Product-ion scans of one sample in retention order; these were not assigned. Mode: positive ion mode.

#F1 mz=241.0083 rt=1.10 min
Peak m/z	Int.
126.0254	10
130.9655	6
132.0472	7
133.0691	6
162.9732	100
163.9718	6
170.9991	8
178.9405	7
179.9616	8
180.9833	26
193.9923	7
197.9482	7
202.0119	7
239.1275	7

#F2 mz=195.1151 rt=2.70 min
Peak m/z	Int.
105.0297	45
118.0184	52
126.9680	49
133.0832	47
134.9774	71
138.0531	57
143.0643	57
144.9485	56
161.1020	54
164.0351	45
177.0346	58
179.1048	100
191.0190	47
193.1206	47

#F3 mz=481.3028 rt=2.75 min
Peak m/z	Int.
161.9292	50
225.1067	60
251.0316	50
251.0946	50
265.1097	54
268.0959	83
279.1183	100
283.1537	60
323.1451	52
354.6693	57
423.1453	57
445.2207	61
478.2496	50
479.1747	56

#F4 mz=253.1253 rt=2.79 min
Peak m/z	Int.
109.1005	56
121.1041	57
135.0789	77
171.9979	41
173.1325	58
194.9949	42
195.1289	48
209.1139	79
214.0612	63
229.0684	44
235.1271	70
251.0569	55
251.0871	100
251.1649	79

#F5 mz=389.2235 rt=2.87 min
Peak m/z	Int.
136.0914	3
149.0527	4
153.0934	3
173.2030	3
195.0989	17
196.0800	3
211.0649	5
217.0803	100
218.0826	12
220.0988	5
221.1592	3
235.0405	3
333.1620	7
387.1635	3

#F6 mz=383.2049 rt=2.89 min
Peak m/z	Int.
135.0797	23
165.1266	23
195.0958	66
207.1341	31
209.1176	24
211.0625	87
229.0708	40
247.0827	25
285.1444	22
300.7884	26
363.1813	49
381.1464	59
381.1884	100
381.2267	37

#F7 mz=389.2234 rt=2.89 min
Peak m/z	Int.
141.0907	3
195.0979	24
211.0684	3
217.0799	100
218.0823	12
219.0882	3
229.0705	3
235.0945	3
261.0328	3
300.2804	4
307.1354	3
331.1427	4
333.1751	3
387.1707	3

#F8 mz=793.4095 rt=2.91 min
Peak m/z	Int.
211.0610	10
217.0785	9
379.1697	10
387.1522	10
397.1820	10
405.1548	100
406.1579	16
407.1548	13
411.1732	13
423.1968	12
433.2173	9
465.2384	11
599.2493	39
600.2460	14

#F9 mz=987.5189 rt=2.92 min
Peak m/z	Int.
217.0783	20
405.1527	24
453.1746	18
467.2259	15
481.2394	15
599.2462	100
600.2515	54
600.3104	20
601.2553	15
603.2366	25
605.2579	20
729.3071	23
793.3441	56
794.3546	24

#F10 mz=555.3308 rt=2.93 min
Peak m/z	Int.
195.0986	15
202.0917	14
211.0629	76
229.0732	54
237.1075	19
319.1516	14
343.1459	17
365.1922	15
381.1862	22
383.1725	100
384.1681	36
387.1960	15
401.1661	18
553.2379	22

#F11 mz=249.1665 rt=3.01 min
Peak m/z	Int.
109.1017	13
128.0602	9
138.1027	17
156.0899	14
157.1009	10
161.1349	10
165.1407	10
170.0796	9
176.0590	9
195.1477	10
198.0860	9
213.1158	10
239.0605	9
247.1292	100

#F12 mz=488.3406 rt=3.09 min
Peak m/z	Int.
121.0623	47
142.9167	53
147.1153	63
195.0642	69
247.1269	61
275.1075	59
286.1099	65
317.0812	48
319.1470	100
411.9339	51
415.1431	49
470.2908	63
477.1400	64
486.2265	56

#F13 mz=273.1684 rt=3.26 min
Peak m/z	Int.
109.0695	27
122.0079	36
147.9831	28
155.0770	28
163.0528	29
177.0267	28
195.0957	43
207.1353	56
212.9937	33
253.1230	30
263.1462	30
271.1135	36
271.1531	34
271.1869	100

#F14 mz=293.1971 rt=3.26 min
Peak m/z	Int.
57.0233	52
92.0652	47
129.0620	52
151.0393	51
151.1103	70
153.0515	59
163.1106	64
197.1347	57
217.0528	56
231.1030	47
241.1325	66
255.0262	51
291.1162	55
291.1537	100

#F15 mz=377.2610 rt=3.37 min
Peak m/z	Int.
109.0631	23
147.1153	19
195.0981	42
221.1137	19
233.1537	27
245.1106	20
275.1607	34
291.1195	17
299.1154	15
301.1396	30
302.1847	30
375.1391	19
375.1736	51
375.2119	100

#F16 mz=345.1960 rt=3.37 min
Peak m/z	Int.
163.1113	30
167.0694	31
203.1008	43
240.2359	40
258.2015	33
259.0816	31
265.0729	32
265.1390	100
267.0410	31
283.0866	36
302.1413	31
327.1568	38
343.1507	93
343.1879	74

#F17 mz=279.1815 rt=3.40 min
Peak m/z	Int.
91.0561	3
101.0036	11
107.0844	3
121.1003	3
145.1008	4
182.0612	3
191.0652	5
202.0323	3
203.1028	100
204.1061	15
221.1169	4
261.1458	8
277.1429	7
277.1754	6

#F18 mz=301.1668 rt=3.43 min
Peak m/z	Int.
101.0063	6
109.1005	10
152.9826	6
165.0205	6
167.0711	6
195.0886	6
199.0590	6
216.0630	6
221.1147	16
223.1292	100
225.1457	7
261.1100	6
299.1172	8
299.1830	12

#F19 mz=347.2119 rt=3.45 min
Peak m/z	Int.
119.0823	25
163.0325	23
197.0090	24
203.1033	29
231.1363	24
265.1394	78
265.1775	24
267.1500	47
271.1258	37
289.1793	30
291.0945	26
319.0226	24
345.1270	27
345.1637	100

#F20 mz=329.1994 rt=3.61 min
Peak m/z	Int.
175.0913	70
208.0937	46
230.1234	70
231.1352	77
245.0920	50
251.0536	66
251.1233	96
257.1927	47
287.1605	94
288.1111	47
308.1339	51
311.1573	100
319.1792	50
327.1565	86

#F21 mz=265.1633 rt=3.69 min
Peak m/z	Int.
109.1016	68
119.0846	26
130.0770	27
147.0793	28
165.1230	27
205.1545	41
218.0923	26
219.1053	26
221.1473	24
233.1196	22
245.1555	30
247.1671	28
263.1266	100
263.1647	57

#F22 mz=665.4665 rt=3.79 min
Peak m/z	Int.
165.1254	54
193.1540	53
206.1233	56
231.0971	85
258.2048	59
289.6975	67
307.1216	84
328.1800	58
354.1409	54
361.1599	75
375.2130	76
444.6874	57
662.3378	84
663.3400	100

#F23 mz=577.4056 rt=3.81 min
Peak m/z	Int.
123.1184	82
143.9823	75
154.0553	82
165.1289	93
171.0283	100
241.1080	75
257.0836	84
285.1200	79
289.1389	79
293.1049	78
319.2325	79
477.2070	84
500.0081	82
575.2748	85

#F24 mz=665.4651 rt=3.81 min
Peak m/z	Int.
95.0856	78
179.1061	63
289.1343	65
296.1724	63
329.1697	71
330.1694	94
391.2038	68
463.2307	100
466.2014	98
489.1519	68
521.2552	69
663.2386	64
663.3049	84
663.3476	75

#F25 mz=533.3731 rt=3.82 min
Peak m/z	Int.
137.0403	69
163.0707	77
167.1030	67
176.0115	64
181.1226	77
185.1000	69
189.0905	67
253.1232	64
261.1262	69
307.2542	77
393.2205	81
423.1779	70
493.1963	69
531.2552	100

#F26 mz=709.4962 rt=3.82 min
Peak m/z	Int.
166.1345	65
250.1526	64
265.1129	60
294.1961	63
313.1780	84
319.0476	100
323.1551	63
325.0689	60
348.1036	67
353.0781	74
361.1621	90
498.2321	69
545.2737	64
635.2004	67

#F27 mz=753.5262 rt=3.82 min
Peak m/z	Int.
175.0693	73
181.0476	65
235.1705	65
327.2253	84
359.1431	73
361.1733	69
373.1345	68
375.2083	95
403.2399	100
415.2163	79
417.2261	77
421.2192	65
437.1933	95
453.2176	69

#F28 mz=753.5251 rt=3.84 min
Peak m/z	Int.
175.1123	75
189.0193	69
211.0147	83
267.0770	79
285.1428	74
301.1211	75
363.1859	72
375.2231	99
377.1983	72
407.2821	74
415.1697	71
417.2422	74
437.1911	100
677.2891	99

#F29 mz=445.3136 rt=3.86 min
Peak m/z	Int.
111.0465	66
158.9622	70
162.0229	76
245.0874	72
245.1577	71
250.0141	68
265.1382	67
325.1982	68
348.1334	70
365.1959	67
388.9034	74
442.9560	90
443.2036	100
443.2430	80

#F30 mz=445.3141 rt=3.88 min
Peak m/z	Int.
166.1267	78
191.0658	74
193.0847	74
199.0799	78
211.0349	65
230.1359	66
232.1297	72
259.0759	73
364.0700	77
379.1071	71
401.1763	67
401.2321	79
427.2073	100
443.2308	99

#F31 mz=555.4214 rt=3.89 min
Peak m/z	Int.
133.0840	12
177.1116	19
185.1529	100
186.1565	15
187.0490	8
205.9460	8
229.1862	8
265.1451	10
272.1447	8
309.1966	8
345.7126	9
349.0248	8
371.1862	8
553.3119	9

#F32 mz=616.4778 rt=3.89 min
Peak m/z	Int.
179.1087	31
185.1524	100
199.0674	33
315.1988	36
325.1728	29
335.0658	35
365.1872	29
437.1899	38
473.2042	32
476.2319	33
599.4005	38
600.4149	29
601.4071	33
614.3327	40

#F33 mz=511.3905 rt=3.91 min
Peak m/z	Int.
121.0951	10
165.1202	10
169.0688	9
177.1061	10
185.1530	100
186.1560	39
193.1206	9
194.1203	9
245.1666	10
323.1394	9
350.1448	9
437.1922	13
497.2170	11
509.2815	13

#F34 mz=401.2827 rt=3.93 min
Peak m/z	Int.
191.1870	61
220.1424	100
240.0554	65
246.1305	61
247.1275	88
253.1421	63
291.1049	75
300.7863	75
318.6638	69
339.6601	65
357.6700	61
361.1519	84
362.1627	96
399.2143	90

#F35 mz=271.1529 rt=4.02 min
Peak m/z	Int.
109.1005	94
137.0929	97
173.1305	72
178.9862	56
179.0714	54
189.1304	54
195.0990	98
197.1376	90
203.1071	100
228.1026	54
237.1617	71
263.1237	54
269.0937	63
269.2009	75

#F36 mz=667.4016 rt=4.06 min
Peak m/z	Int.
147.0068	12
179.1008	11
193.0580	12
214.2504	10
280.1677	10
343.2310	11
345.1642	100
346.1704	34
352.1588	12
361.1440	11
364.1766	11
386.1923	11
415.1920	11
636.4348	10

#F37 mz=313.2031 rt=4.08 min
Peak m/z	Int.
150.0652	7
155.0623	9
162.9716	8
176.0248	9
179.1115	8
233.1514	15
250.2156	8
251.1261	8
267.1029	7
271.1287	100
272.1330	14
289.1345	19
290.1402	11
291.1593	7

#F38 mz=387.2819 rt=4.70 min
Peak m/z	Int.
119.0453	36
150.0655	100
167.0976	56
194.0842	39
221.1123	62
231.1322	99
259.1647	81
260.1692	55
289.1758	36
313.0858	52
324.0647	37
328.1183	39
335.1671	39
385.2283	97

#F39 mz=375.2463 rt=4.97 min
Peak m/z	Int.
165.0614	33
191.1071	31
191.1430	47
193.0799	49
195.9843	32
244.2234	31
251.0710	68
273.1339	30
275.2132	31
297.1869	30
303.0546	36
336.1591	35
373.1967	100
373.2365	43

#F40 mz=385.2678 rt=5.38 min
Peak m/z	Int.
150.0710	7
151.0712	9
167.1055	7
229.1174	10
231.1398	7
244.0090	7
251.1198	7
258.1552	100
259.1614	14
289.1254	6
313.0897	7
333.1703	7
343.0981	7
383.2137	9

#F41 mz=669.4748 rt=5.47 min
Peak m/z	Int.
155.1070	74
207.0732	89
247.1716	83
263.1383	79
277.0788	74
301.1734	71
347.1653	72
443.1240	74
477.3061	87
561.2606	85
605.2386	86
626.8388	76
667.2491	81
667.4290	100

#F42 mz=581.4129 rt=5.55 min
Peak m/z	Int.
110.9731	53
123.0765	52
127.0175	52
189.1357	52
299.1080	68
337.0540	78
388.8447	50
413.1874	53
438.6609	55
440.8978	54
516.6224	65
559.7667	52
579.2631	100
579.3405	53

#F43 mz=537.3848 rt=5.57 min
Peak m/z	Int.
122.0695	46
191.1429	46
237.0584	46
296.1517	54
299.1490	55
303.1655	47
340.0012	46
441.1775	45
461.6961	48
470.2016	47
501.5132	53
535.1405	68
535.2764	100
535.3282	94

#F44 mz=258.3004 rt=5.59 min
Peak m/z	Int.
113.0603	82
122.0541	82
129.0711	82
139.0042	91
178.0901	82
180.9485	84
180.9833	84
191.0686	85
193.1124	98
203.0859	91
219.0806	96
246.1398	98
252.7274	100
256.3023	93

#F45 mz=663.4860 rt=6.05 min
Peak m/z	Int.
183.0613	63
226.0962	57
275.1569	63
276.8927	58
335.1345	60
344.1566	81
393.2201	58
600.7952	56
649.2097	58
660.3809	66
661.2374	73
661.2726	58
661.3121	57
661.3669	100

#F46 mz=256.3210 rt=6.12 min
Peak m/z	Int.
103.0568	40
116.9530	39
134.9841	38
145.0997	100
163.1090	38
169.1053	38
177.1461	37
188.1177	38
204.0856	39
214.2651	48
226.1295	35
233.1104	45
240.2653	46
245.1732	35

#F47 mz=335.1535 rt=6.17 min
Peak m/z	Int.
109.0983	44
136.0356	37
190.1343	35
205.1613	54
210.0559	36
256.3003	79
258.2776	100
259.2833	54
273.3047	39
280.0675	46
314.1501	40
333.1566	39
333.2080	36
333.3480	41

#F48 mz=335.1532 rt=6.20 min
Peak m/z	Int.
135.0464	55
154.9978	61
167.0000	61
205.0247	54
251.0724	53
256.2929	60
258.2773	65
262.1904	62
268.0892	62
271.1281	60
284.1288	65
287.0918	70
291.1913	100
297.1801	58

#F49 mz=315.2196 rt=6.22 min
Peak m/z	Int.
56.9242	17
90.9118	16
91.0713	19
95.0468	17
101.0044	20
149.0231	100
150.0256	18
158.9622	19
205.0807	41
223.0218	18
228.0877	20
257.1283	16
313.1761	23
313.2103	32

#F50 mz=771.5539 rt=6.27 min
Peak m/z	Int.
137.0567	100
139.0465	49
166.1320	51
232.9402	55
255.1124	48
255.2300	51
265.1324	47
281.0980	48
290.1416	49
305.1302	47
373.2047	47
426.2130	67
680.8525	55
769.4448	72

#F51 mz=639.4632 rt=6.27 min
Peak m/z	Int.
153.0886	44
174.0869	62
183.0212	44
189.0961	57
198.1057	50
262.1306	54
280.0613	52
301.1352	59
343.2679	48
350.2048	52
359.2165	100
369.2224	47
520.2202	52
571.6805	47

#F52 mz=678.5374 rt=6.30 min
Peak m/z	Int.
163.1150	49
174.0291	53
242.2806	45
265.1648	46
287.1594	45
295.1493	46
301.1460	66
309.1359	44
367.1869	49
403.2527	44
450.8188	43
490.2222	50
594.7577	49
676.3812	100

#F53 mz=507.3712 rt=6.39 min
Peak m/z	Int.
147.0527	94
147.1251	83
156.0775	82
179.1062	80
191.0826	80
222.1609	88
223.0873	68
268.0601	80
310.0724	100
322.8198	80
335.2479	77
351.1664	75
464.1972	78
504.2762	71

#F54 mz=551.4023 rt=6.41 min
Peak m/z	Int.
118.9175	46
165.1230	47
191.1349	46
199.0928	61
261.1554	55
263.1241	69
331.1780	62
353.1944	47
487.3318	43
490.4737	43
531.3866	51
537.8285	50
549.2863	54
549.3414	100

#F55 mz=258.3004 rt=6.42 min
Peak m/z	Int.
110.0422	76
119.0827	83
127.0086	81
140.0999	83
169.1209	71
191.0688	75
192.0908	90
215.1312	73
218.1158	90
219.9478	71
227.1122	90
228.1450	100
229.0808	78
256.1775	95

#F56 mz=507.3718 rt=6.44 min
Peak m/z	Int.
91.9814	44
169.0846	45
209.0796	47
210.1226	61
254.1026	44
283.0968	44
339.2167	49
381.1895	100
421.2079	68
424.4318	50
428.1607	50
449.2357	44
492.1718	51
505.2481	58

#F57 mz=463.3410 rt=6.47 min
Peak m/z	Int.
116.0486	97
126.0660	78
127.0331	86
132.9846	78
141.0483	83
171.0595	85
187.0246	100
195.0643	90
203.0746	90
237.0861	86
285.0723	78
338.0849	83
393.2146	83
406.2347	90

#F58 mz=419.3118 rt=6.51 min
Peak m/z	Int.
90.9081	59
125.0649	55
147.0479	59
183.0697	68
222.1224	57
226.0428	56
227.0612	95
247.1275	57
277.0588	61
293.1356	67
315.0757	58
343.2225	84
417.2205	100
417.2535	68

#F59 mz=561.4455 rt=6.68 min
Peak m/z	Int.
195.1031	50
207.1358	50
226.9442	100
270.3114	52
277.1611	48
292.1787	47
328.1798	53
343.1827	46
347.1573	47
356.9137	46
393.8677	50
548.2760	46
559.2826	88
559.3390	88

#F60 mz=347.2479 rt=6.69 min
Peak m/z	Int.
155.1811	7
161.1020	6
166.1267	7
177.1671	8
191.0988	7
203.8921	7
241.1727	6
246.1492	7
270.3132	100
271.3207	17
272.3204	15
274.1247	6
305.1472	7
343.1274	7

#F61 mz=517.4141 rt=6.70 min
Peak m/z	Int.
128.1188	46
143.0692	44
153.0968	47
206.8640	50
215.0493	47
244.1427	50
249.1402	44
292.1517	44
301.1800	45
333.1704	75
333.2031	52
407.1257	51
515.2930	100
515.3491	63

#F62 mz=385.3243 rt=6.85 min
Peak m/z	Int.
151.0721	54
175.1467	55
179.1489	54
184.0889	57
215.0319	57
228.8429	60
258.1537	100
259.1632	59
260.1775	76
261.1714	55
266.1542	57
293.1528	57
303.2663	58
383.2159	62

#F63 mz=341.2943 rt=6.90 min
Peak m/z	Int.
100.0726	68
124.9914	58
136.0753	59
159.1029	58
160.1312	57
167.9789	63
212.1352	69
283.1270	70
293.1528	64
300.8625	56
310.9105	56
321.1700	56
333.1706	74
339.2451	100

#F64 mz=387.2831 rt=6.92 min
Peak m/z	Int.
150.0625	23
151.0718	50
167.0622	19
174.0963	17
176.0568	15
231.1315	17
232.1384	17
241.1270	15
259.1687	24
338.1881	16
343.2168	15
344.2241	17
385.2169	18
385.2906	100

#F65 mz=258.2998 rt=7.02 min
Peak m/z	Int.
73.0479	88
103.0709	72
122.1048	78
125.1360	73
127.1566	78
128.0468	78
131.0434	98
135.0835	82
197.1154	73
198.0189	79
200.0544	88
200.1896	76
226.9022	81
256.2653	100

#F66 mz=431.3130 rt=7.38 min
Peak m/z	Int.
163.1092	46
195.0369	45
226.9485	84
227.1274	49
274.0958	41
275.1610	85
300.1040	41
307.1457	44
309.1869	45
382.1909	45
414.2121	48
416.0327	43
429.2603	100
429.3184	52

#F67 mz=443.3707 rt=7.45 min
Peak m/z	Int.
135.0789	67
205.0818	70
205.1331	75
238.0647	81
243.1208	76
249.1087	57
263.1432	64
281.0746	59
304.9667	64
324.0723	62
343.0613	57
344.1754	59
441.2589	90
441.3000	100

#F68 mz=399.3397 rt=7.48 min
Peak m/z	Int.
132.9846	12
163.0352	13
169.0975	16
207.1302	16
215.1427	12
231.1485	12
242.2806	12
259.1314	13
261.1037	12
304.1158	13
305.1787	13
311.1525	14
351.2035	13
397.2562	100

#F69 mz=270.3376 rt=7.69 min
Peak m/z	Int.
83.9411	74
127.1118	80
135.9802	68
149.1331	68
158.9599	68
174.9099	71
178.9865	71
209.0797	100
212.2048	68
218.1041	77
220.0954	86
229.2083	68
244.1803	88
253.1203	81

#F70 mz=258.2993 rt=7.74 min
Peak m/z	Int.
157.0761	7
158.1204	9
159.1204	6
165.0513	7
168.7923	7
173.0984	7
193.0877	6
195.0699	7
219.0996	7
237.1506	7
239.1776	6
255.9162	10
256.2621	100
256.2968	10

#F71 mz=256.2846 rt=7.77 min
Peak m/z	Int.
89.0731	78
102.0592	100
102.0858	95
134.9564	88
139.0724	92
156.1323	75
172.8865	74
177.1117	88
191.1762	86
193.0657	74
199.8857	86
225.1252	95
229.0748	77
252.7183	72

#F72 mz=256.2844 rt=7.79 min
Peak m/z	Int.
103.8827	61
111.0801	58
111.1211	79
125.1316	62
126.8740	68
130.0180	69
131.1027	65
138.0978	61
138.1305	60
159.9726	84
192.1900	62
212.1497	77
214.9035	60
239.1530	100

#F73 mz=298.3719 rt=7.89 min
Peak m/z	Int.
97.9833	56
125.1338	51
151.1055	56
165.1689	48
170.0719	53
205.0076	57
221.1209	64
237.0493	48
238.1260	72
258.2765	100
275.1110	48
281.2380	51
281.2747	52
296.2534	56

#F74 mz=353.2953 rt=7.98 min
Peak m/z	Int.
118.9934	75
159.0853	80
216.9944	86
220.9316	100
243.1270	69
273.1419	73
275.1143	80
293.2269	75
296.1108	96
313.2941	92
319.1295	72
331.3113	96
338.3925	79
350.7599	80

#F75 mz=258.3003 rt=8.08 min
Peak m/z	Int.
70.9741	38
109.0964	28
115.0709	26
131.0033	26
151.9678	29
166.0473	34
178.9957	34
188.9800	37
189.1616	32
191.9058	31
192.9504	29
243.0369	29
256.2602	100
256.2945	29

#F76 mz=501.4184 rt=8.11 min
Peak m/z	Int.
111.0421	72
177.0769	62
191.1482	63
226.9478	87
246.1428	72
265.1579	62
268.1378	70
278.2885	79
308.0986	63
341.1836	83
482.8382	69
483.3981	63
499.2024	62
499.3759	100

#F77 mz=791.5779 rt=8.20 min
Peak m/z	Int.
135.1134	72
186.1572	69
189.1587	83
249.1461	73
251.1006	69
259.0879	69
278.1425	72
279.1480	75
387.1937	77
514.4005	100
566.8886	75
655.3544	75
703.3157	77
789.5014	89

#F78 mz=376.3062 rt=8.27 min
Peak m/z	Int.
119.1343	56
123.1135	59
166.9021	65
222.0181	67
226.9437	60
286.1515	73
321.2014	64
327.1241	77
339.2234	58
340.6948	100
356.8532	60
357.2857	54
374.2514	57
374.2903	58

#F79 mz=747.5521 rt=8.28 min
Peak m/z	Int.
135.1227	59
178.0900	54
195.0009	80
291.1944	61
325.2666	60
387.2524	60
493.1693	54
564.8483	57
575.5175	85
577.5231	100
614.3483	54
706.3483	67
745.4231	77
745.4744	74

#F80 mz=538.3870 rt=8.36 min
Peak m/z	Int.
221.1325	49
243.1391	49
271.1050	55
277.0915	52
279.9111	47
309.2797	100
365.2062	54
395.7261	48
405.8654	48
496.3432	48
498.9936	48
507.2964	57
534.4454	48
535.3190	56

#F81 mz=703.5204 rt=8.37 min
Peak m/z	Int.
109.1046	45
184.0697	53
221.1118	45
226.9601	61
258.1055	54
293.1046	51
297.9969	46
327.1609	59
397.2279	100
430.9225	78
441.1982	57
479.3508	52
519.2531	47
526.2875	48

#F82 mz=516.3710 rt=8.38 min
Peak m/z	Int.
145.0179	45
210.1135	100
222.1397	39
273.0810	45
301.1830	42
307.1003	40
309.2752	96
343.1802	39
396.2011	42
412.1841	44
413.1948	42
480.1656	45
513.3452	50
514.3331	50

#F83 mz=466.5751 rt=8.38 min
Peak m/z	Int.
97.0360	70
115.8791	85
127.1092	73
161.1322	100
196.0130	97
239.1402	75
242.2831	71
278.9927	70
301.6805	75
345.1872	85
366.1231	78
382.1780	88
431.2848	76
439.2438	73

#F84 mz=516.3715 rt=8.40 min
Peak m/z	Int.
107.9663	38
109.0983	40
133.0854	40
264.1639	43
294.0660	38
309.2792	100
350.8935	37
355.3849	40
388.1889	38
462.4786	37
480.7876	39
484.8036	37
505.3378	65
513.8434	64

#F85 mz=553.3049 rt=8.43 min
Peak m/z	Int.
103.0222	53
127.1249	53
173.1295	55
201.0884	50
321.1622	54
333.6604	62
416.2221	55
420.2023	61
456.9061	55
476.7398	53
495.2440	51
516.8205	53
536.9922	60
551.3655	100

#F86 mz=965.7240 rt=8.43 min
Peak m/z	Int.
132.0520	71
135.0000	73
155.1017	73
193.0845	100
214.0957	84
253.1766	94
288.9188	95
331.0953	77
335.0359	71
347.2163	76
393.1371	71
436.1960	77
664.2435	98
901.3517	74

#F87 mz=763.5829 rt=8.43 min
Peak m/z	Int.
121.1038	81
192.1565	88
197.0843	98
222.9561	78
225.1246	78
226.9480	86
227.9522	100
249.0675	80
361.0345	78
386.2230	80
420.8797	85
454.3277	90
536.0058	88
558.5468	93

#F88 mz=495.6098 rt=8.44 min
Peak m/z	Int.
127.1137	52
135.0787	56
158.9645	64
193.0845	60
220.9271	72
226.9467	84
270.3125	52
288.9186	58
309.2789	100
351.7029	73
383.7397	53
396.7082	58
426.8944	57
451.1984	78

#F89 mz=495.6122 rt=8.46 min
Peak m/z	Int.
135.1228	63
190.1345	70
192.9769	72
214.1251	84
218.1567	73
220.9285	67
226.9522	72
243.2851	66
282.9017	75
308.1233	81
362.9344	100
437.1613	66
451.3595	63
453.0396	75

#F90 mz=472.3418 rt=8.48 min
Peak m/z	Int.
111.1415	49
206.2016	49
214.1784	69
273.2319	49
299.7436	56
309.3574	49
329.2101	52
347.2354	49
371.3502	54
373.3011	51
388.9159	49
405.3633	49
468.2501	51
469.4060	100

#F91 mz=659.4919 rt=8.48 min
Peak m/z	Int.
100.9700	48
117.0059	46
165.1377	47
165.1608	46
193.1565	46
227.1635	47
234.9749	59
256.2457	50
315.2244	47
328.3007	49
461.8250	47
487.4120	53
639.5197	58
657.4965	100

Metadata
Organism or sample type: Cyanobacteria
MS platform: maXis
Preparation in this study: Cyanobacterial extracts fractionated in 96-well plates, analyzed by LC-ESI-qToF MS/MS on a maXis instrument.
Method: LC-ESI-qToF MS/MS, maXis
Project: Cyanobacteria
